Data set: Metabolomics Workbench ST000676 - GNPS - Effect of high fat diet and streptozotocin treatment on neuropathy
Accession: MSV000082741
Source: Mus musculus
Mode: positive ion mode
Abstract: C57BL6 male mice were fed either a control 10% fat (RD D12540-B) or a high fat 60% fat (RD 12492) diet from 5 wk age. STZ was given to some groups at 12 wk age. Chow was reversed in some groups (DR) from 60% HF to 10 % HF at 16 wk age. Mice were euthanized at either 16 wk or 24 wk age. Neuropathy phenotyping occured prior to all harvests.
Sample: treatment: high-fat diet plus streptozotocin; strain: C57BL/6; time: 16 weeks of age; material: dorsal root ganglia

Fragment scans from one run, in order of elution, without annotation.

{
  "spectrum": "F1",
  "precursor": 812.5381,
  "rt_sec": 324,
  "peak_list": [[812.5327,100],[627.5251,77],[626.5229,14],[625.5233,12],[623.5045,11]]
}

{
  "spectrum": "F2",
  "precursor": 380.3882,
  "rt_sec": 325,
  "peak_list": [[380.3865,100],[363.3072,3],[298.3066,7],[102.1287,56]]
}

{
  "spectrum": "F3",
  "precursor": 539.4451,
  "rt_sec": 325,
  "peak_list": [[539.4476,100],[522.4244,2],[522.3986,2],[497.2745,2],[479.2516,6],[438.3320,1],[313.3745,3],[312.3616,11],[270.1366,1],[261.1222,5],[261.1023,2],[252.1276,3],[251.0877,2],[191.1147,2],[149.1010,3],[148.0533,1],[88.1152,1],[59.0643,14]]
}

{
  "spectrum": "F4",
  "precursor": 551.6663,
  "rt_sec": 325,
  "peak_list": [[551.6624,100],[495.4805,10],[476.2407,7],[469.3377,3],[469.3211,13],[314.3672,11],[313.3631,20],[312.3628,32],[312.3509,15],[88.1146,1],[59.0628,25]]
}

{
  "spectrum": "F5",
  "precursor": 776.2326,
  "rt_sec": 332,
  "peak_list": [[776.2340,100],[741.2016,12],[717.4735,3],[717.4462,4],[593.4468,7],[591.5300,4],[519.1508,3],[503.0998,11],[445.1226,18],[429.0892,16],[389.1118,3],[371.1024,33],[355.0700,34],[341.0213,12],[297.0824,6],[281.0507,16],[266.9988,6],[223.0636,4]]
}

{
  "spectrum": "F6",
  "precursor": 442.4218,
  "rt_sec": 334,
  "peak_list": [[425.4057,8],[425.3503,6],[424.4156,5],[384.3824,76],[368.3478,6],[366.3821,7],[355.3750,24],[354.3729,37],[298.3103,8],[282.3140,6],[89.1152,20],[88.1128,100]]
}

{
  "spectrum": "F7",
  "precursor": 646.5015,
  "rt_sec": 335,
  "peak_list": [[505.4537,7],[368.4179,23],[368.3542,100],[326.3414,14],[312.3636,6],[282.3139,22]]
}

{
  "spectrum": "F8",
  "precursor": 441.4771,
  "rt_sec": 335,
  "peak_list": [[441.4787,77],[423.4105,4],[354.3731,24],[340.3600,4],[88.1133,100]]
}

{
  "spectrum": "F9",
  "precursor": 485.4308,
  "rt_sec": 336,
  "peak_list": [[485.4350,100],[468.3551,5],[467.4315,4],[450.4286,6],[427.4347,4],[425.3045,3],[132.1389,48],[59.0637,25]]
}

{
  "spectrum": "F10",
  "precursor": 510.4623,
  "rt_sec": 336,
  "peak_list": [[510.4651,100],[493.4613,6],[493.4175,3],[492.3521,1],[469.3382,8],[469.3135,5],[452.4484,1],[452.4048,3],[423.4102,1],[356.3890,5],[355.3666,1],[326.3837,2],[312.3788,1],[184.0737,3],[157.0939,2],[151.1445,1],[59.0636,11]]
}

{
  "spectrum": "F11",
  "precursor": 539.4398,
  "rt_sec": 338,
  "peak_list": [[522.4238,66],[521.5612,25],[521.5370,5],[521.5177,5],[481.2662,10],[270.1326,7],[261.1174,32],[186.1267,6],[132.1351,8],[88.1170,28],[88.1100,45],[59.0638,100]]
}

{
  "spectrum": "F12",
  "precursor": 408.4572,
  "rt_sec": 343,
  "peak_list": [[408.4566,31],[391.2823,70],[326.3365,5],[279.1568,11],[167.0337,17],[149.0225,100]]
}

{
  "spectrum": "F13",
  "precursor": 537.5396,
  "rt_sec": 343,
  "peak_list": [[537.5358,100],[520.3270,4],[519.5353,2],[519.5142,25],[477.3210,2],[477.3094,9],[406.3670,6],[297.2165,5],[297.2041,7],[59.0636,13]]
}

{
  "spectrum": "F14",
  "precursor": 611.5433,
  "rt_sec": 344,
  "peak_list": [[611.5458,100],[555.3192,10],[555.2913,13],[499.2431,46],[443.1942,2],[443.1762,9],[413.2586,2],[387.1107,4]]
}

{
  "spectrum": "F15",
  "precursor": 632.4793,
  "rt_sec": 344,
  "peak_list": [[632.4844,13],[354.4078,67],[354.3750,100],[279.1617,8],[205.0850,6]]
}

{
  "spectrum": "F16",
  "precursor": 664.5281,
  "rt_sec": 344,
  "peak_list": [[664.5269,100],[608.4002,1],[552.3210,2],[551.3248,1],[549.4905,23],[496.2719,3],[312.3674,2],[184.0716,17]]
}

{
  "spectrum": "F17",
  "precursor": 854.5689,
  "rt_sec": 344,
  "peak_list": [[854.5701,100],[837.5552,3],[795.4956,1],[577.5192,20],[184.0725,11]]
}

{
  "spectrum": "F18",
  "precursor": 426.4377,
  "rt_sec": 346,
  "peak_list": [[426.4395,100],[409.4040,47],[409.3747,7],[409.3556,9],[408.4276,6],[408.4115,13],[391.4037,6],[370.3697,54],[370.2018,5],[368.3849,16],[366.3774,22],[352.3491,13],[351.3658,6],[324.3700,4],[324.3548,4],[313.3727,6],[310.3499,18],[308.3444,8],[308.3198,4],[301.1414,7],[282.3120,19],[59.0647,23]]
}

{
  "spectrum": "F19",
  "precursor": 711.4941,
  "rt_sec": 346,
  "peak_list": [[711.4882,100],[652.5001,5],[652.4669,3],[265.2875,1],[264.2723,5],[101.1083,1],[59.0721,1],[59.0613,5]]
}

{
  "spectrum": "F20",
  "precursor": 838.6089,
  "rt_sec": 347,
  "peak_list": [[780.5526,54],[653.5449,100],[652.5381,11],[651.5330,8],[184.0734,5]]
}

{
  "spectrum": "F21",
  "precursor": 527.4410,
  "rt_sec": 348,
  "peak_list": [[527.4479,100],[471.3066,41],[415.2400,76],[359.1762,17],[59.0627,9]]
}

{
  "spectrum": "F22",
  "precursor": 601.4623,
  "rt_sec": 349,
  "peak_list": [[601.4535,20],[583.4588,45],[475.2915,6],[471.3982,100],[394.3719,19]]
}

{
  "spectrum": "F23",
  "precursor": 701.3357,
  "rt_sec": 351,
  "peak_list": [[575.5058,100],[184.0724,20]]
}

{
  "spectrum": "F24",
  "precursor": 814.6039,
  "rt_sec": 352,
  "peak_list": [[756.5520,100],[673.5068,4],[629.5417,59],[628.5376,12],[627.5341,7],[184.0729,16]]
}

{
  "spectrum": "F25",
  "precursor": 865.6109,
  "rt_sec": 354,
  "peak_list": [[865.6145,42],[807.5757,100],[806.5692,7],[680.5677,6],[605.5513,33],[184.0733,9]]
}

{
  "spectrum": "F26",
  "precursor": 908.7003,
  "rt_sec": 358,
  "peak_list": [[908.7046,100],[891.6043,7],[848.4800,4],[828.6354,35],[782.5744,8],[723.5312,25],[706.5455,7],[649.5084,3],[631.5497,17],[630.5441,9],[629.5439,8],[628.5411,5],[627.5358,4],[603.5309,4],[480.3075,15],[339.2908,12],[298.3472,80],[283.0214,4],[184.0738,6]]
}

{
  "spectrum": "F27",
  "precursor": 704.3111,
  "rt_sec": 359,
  "peak_list": [[686.5668,4],[185.0766,20],[184.0733,100]]
}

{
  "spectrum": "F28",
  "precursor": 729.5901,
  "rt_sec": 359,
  "peak_list": [[729.5856,100],[727.2621,3],[711.5823,6],[670.4516,12],[546.4586,7],[524.4756,4],[184.0730,55],[125.0000,3]]
}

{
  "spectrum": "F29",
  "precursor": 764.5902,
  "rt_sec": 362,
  "peak_list": [[706.5401,45],[623.5038,100],[337.2745,10],[184.0734,7]]
}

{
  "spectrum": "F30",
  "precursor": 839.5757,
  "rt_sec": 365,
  "peak_list": [[698.5224,15],[654.5544,100],[653.5475,10]]
}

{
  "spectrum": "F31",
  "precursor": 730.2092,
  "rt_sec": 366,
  "peak_list": [[185.0764,10],[184.0738,100]]
}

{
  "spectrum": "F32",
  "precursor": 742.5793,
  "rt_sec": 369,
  "peak_list": [[742.5687,100],[725.5225,1],[724.5732,21],[683.4924,1],[627.5346,3],[601.5107,24],[600.5040,4],[599.5082,3],[562.5189,8],[544.5090,6],[262.2529,3],[184.0728,10]]
}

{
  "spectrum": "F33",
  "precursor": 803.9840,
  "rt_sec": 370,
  "peak_list": [[783.5870,7],[782.5739,6],[782.5443,8],[758.5825,14],[745.5250,6],[745.4959,21],[745.4575,16],[717.6158,6],[662.5189,5],[623.6118,7],[621.4890,55],[618.5593,100],[617.5448,40],[604.5396,28],[603.5470,5],[603.5139,5],[414.2653,6],[413.2696,66],[339.2853,5],[184.0721,28]]
}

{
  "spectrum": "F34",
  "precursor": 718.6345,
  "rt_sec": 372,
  "peak_list": [[716.2941,4],[700.5822,10],[185.0762,34],[184.0730,100],[125.0000,5]]
}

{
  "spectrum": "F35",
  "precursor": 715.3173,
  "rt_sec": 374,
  "peak_list": [[603.5526,27],[603.5154,9],[600.5151,16],[600.4944,30],[599.5084,6],[574.4908,100],[184.0844,5],[184.0705,10]]
}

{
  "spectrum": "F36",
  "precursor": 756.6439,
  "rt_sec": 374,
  "peak_list": [[754.5267,22],[738.6241,88],[732.5535,11],[732.5212,7],[721.4886,6],[697.4754,20],[695.4539,6],[627.5638,7],[627.5360,8],[615.5432,15],[615.5193,12],[597.5005,4],[576.5699,45],[573.4705,10],[558.5455,5],[287.2307,5],[282.2843,4],[264.2683,30],[184.0733,100],[125.0035,4]]
}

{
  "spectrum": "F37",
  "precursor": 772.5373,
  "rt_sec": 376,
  "peak_list": [[772.5380,100],[754.5227,1],[631.5106,6],[623.5044,2],[587.5441,4],[508.2878,2],[434.2659,2],[388.2620,9],[385.2746,17],[339.2898,33],[336.2905,5]]
}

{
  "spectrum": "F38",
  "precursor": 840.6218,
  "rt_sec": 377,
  "peak_list": [[782.5711,24],[699.5343,100],[655.5663,27]]
}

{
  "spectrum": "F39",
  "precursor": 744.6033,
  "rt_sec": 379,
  "peak_list": [[727.5978,7],[709.5832,10],[629.5369,6],[603.5336,81],[601.5074,9],[582.5452,100],[575.4991,22],[564.5359,64],[547.5302,5],[547.4721,5],[546.5140,4],[339.2947,4],[313.2764,8],[185.0783,6],[184.0732,58]]
}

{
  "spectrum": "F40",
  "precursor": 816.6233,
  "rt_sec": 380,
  "peak_list": [[816.6169,28],[758.5708,100],[631.5630,13],[184.0736,12]]
}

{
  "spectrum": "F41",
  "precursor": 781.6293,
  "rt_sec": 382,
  "peak_list": [[763.6095,6],[758.5819,5],[722.4848,66],[606.5486,5],[598.4891,62],[597.4787,7],[579.5417,8],[576.5075,12],[575.5021,6],[185.0760,5],[184.0718,100],[146.9809,8]]
}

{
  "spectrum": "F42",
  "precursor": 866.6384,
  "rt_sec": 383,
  "peak_list": [[808.5855,100],[681.5817,56],[184.0728,10]]
}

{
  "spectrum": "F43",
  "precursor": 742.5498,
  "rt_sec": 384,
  "peak_list": [[742.5393,100],[627.5345,11],[601.5132,84],[600.5073,9],[599.5025,6],[184.0729,5]]
}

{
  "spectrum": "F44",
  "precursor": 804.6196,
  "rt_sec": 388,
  "peak_list": [[746.5689,100],[605.5509,54],[184.0728,15]]
}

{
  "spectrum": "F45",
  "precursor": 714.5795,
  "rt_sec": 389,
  "peak_list": [[714.5872,92],[696.5739,100],[599.5049,7],[552.5304,6],[534.5268,39],[516.5138,10],[264.2690,23],[250.2493,6]]
}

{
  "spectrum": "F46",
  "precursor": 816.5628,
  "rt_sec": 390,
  "peak_list": [[816.5715,100],[758.5701,12],[675.5358,61],[631.5669,62],[184.0731,7]]
}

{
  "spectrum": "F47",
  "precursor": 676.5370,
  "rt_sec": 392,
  "peak_list": [[658.5079,5],[535.5013,72],[534.4964,15],[533.4954,10],[410.2556,4],[409.2550,8],[392.2819,47],[391.2772,65],[390.2755,36],[366.2644,7],[365.2610,11],[364.2632,9],[313.2647,12],[312.2608,21],[311.2581,10],[294.3042,4],[293.3014,6],[292.3000,4],[287.2484,48],[286.2458,100],[285.2423,68],[255.2558,4]]
}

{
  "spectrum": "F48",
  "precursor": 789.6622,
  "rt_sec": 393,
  "peak_list": [[731.6050,100],[605.5486,21],[604.5375,97],[603.5408,9],[184.0729,22]]
}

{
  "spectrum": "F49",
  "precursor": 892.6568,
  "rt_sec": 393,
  "peak_list": [[834.5984,100],[832.5233,5],[812.6826,10],[707.5952,54],[650.6342,8],[648.6318,5],[632.6278,4],[615.5715,6],[184.0732,9]]
}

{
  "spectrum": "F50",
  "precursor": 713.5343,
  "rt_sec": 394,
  "peak_list": [[713.5335,100],[654.5112,2],[572.5122,10],[571.5027,1],[530.5290,1],[449.3018,1],[390.2791,2],[389.2759,2],[389.2595,4],[388.2577,4],[377.2682,4],[376.2612,3],[340.2921,2],[339.2971,1],[338.2943,2],[338.2765,3],[337.2739,4],[326.2770,7],[325.2773,8],[323.2645,2],[264.2683,1],[184.0733,5]]
}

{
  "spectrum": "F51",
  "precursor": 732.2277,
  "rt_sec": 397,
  "peak_list": [[591.5264,9],[185.0763,12],[184.0738,100]]
}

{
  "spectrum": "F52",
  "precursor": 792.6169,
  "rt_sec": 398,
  "peak_list": [[734.5708,100],[651.5349,68],[607.5575,94],[606.5535,18],[605.5505,12],[184.0735,72]]
}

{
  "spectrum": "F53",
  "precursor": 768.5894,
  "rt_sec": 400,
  "peak_list": [[768.5803,100],[760.5855,3],[627.5349,56],[184.0735,14]]
}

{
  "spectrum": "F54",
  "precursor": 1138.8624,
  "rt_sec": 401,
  "peak_list": [[1138.8546,97],[783.5881,42],[783.5662,12],[782.5661,97],[762.6087,15],[761.5962,44],[761.5686,13],[760.5936,100],[757.5994,8],[757.5610,5],[757.5462,16],[756.5447,47],[735.5890,18],[734.5665,48],[733.6586,31],[733.6080,5],[723.5008,16],[697.5107,6],[185.0782,6],[184.0694,12]]
}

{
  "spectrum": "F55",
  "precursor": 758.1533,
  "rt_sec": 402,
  "peak_list": [[755.6142,5],[185.0767,5],[184.0732,100]]
}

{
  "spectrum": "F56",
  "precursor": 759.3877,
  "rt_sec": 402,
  "peak_list": [[735.5726,4],[727.5520,6],[605.5511,8],[186.0773,5],[185.0763,18],[184.0726,100]]
}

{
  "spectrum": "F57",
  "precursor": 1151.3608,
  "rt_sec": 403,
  "peak_list": [[1151.3612,38],[783.5761,8],[782.5627,100],[761.5900,6],[760.5860,71],[723.4971,7],[184.0741,6]]
}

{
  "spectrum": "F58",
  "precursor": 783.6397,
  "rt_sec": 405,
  "peak_list": [[724.4963,78],[723.4976,6],[600.5058,50],[599.5002,8],[578.5233,17],[184.0738,100],[146.9814,8]]
}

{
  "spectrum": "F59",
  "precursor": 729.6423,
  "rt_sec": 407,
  "peak_list": [[711.5978,100],[567.5551,8],[549.5446,51],[548.5418,10],[531.5338,16],[265.2724,18],[264.2691,23]]
}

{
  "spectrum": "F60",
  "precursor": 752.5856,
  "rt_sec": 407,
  "peak_list": [[750.1420,4],[734.5418,9],[611.5347,100],[610.5294,9],[609.5265,6],[572.5374,9],[486.2874,7],[485.2856,8],[392.2843,31],[391.2807,54],[390.2769,37],[388.2953,5],[363.2807,51],[362.2782,77],[361.2747,46],[293.3045,4],[262.2538,4],[203.1789,4]]
}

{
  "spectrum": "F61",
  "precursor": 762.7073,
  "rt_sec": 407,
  "peak_list": [[760.1561,9],[186.0779,23],[185.0763,48],[184.0734,100],[125.0001,5]]
}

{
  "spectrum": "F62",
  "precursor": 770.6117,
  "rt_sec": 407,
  "peak_list": [[770.6026,100],[752.6067,34],[629.5432,41],[628.5408,5],[627.5364,3],[590.5499,15],[572.5407,11],[560.5440,2],[262.2540,6],[184.0738,14]]
}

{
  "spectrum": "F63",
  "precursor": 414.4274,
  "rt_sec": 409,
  "peak_list": [[414.4312,100],[396.4241,70],[356.3868,6],[328.3615,27],[312.3589,29],[310.3438,9]]
}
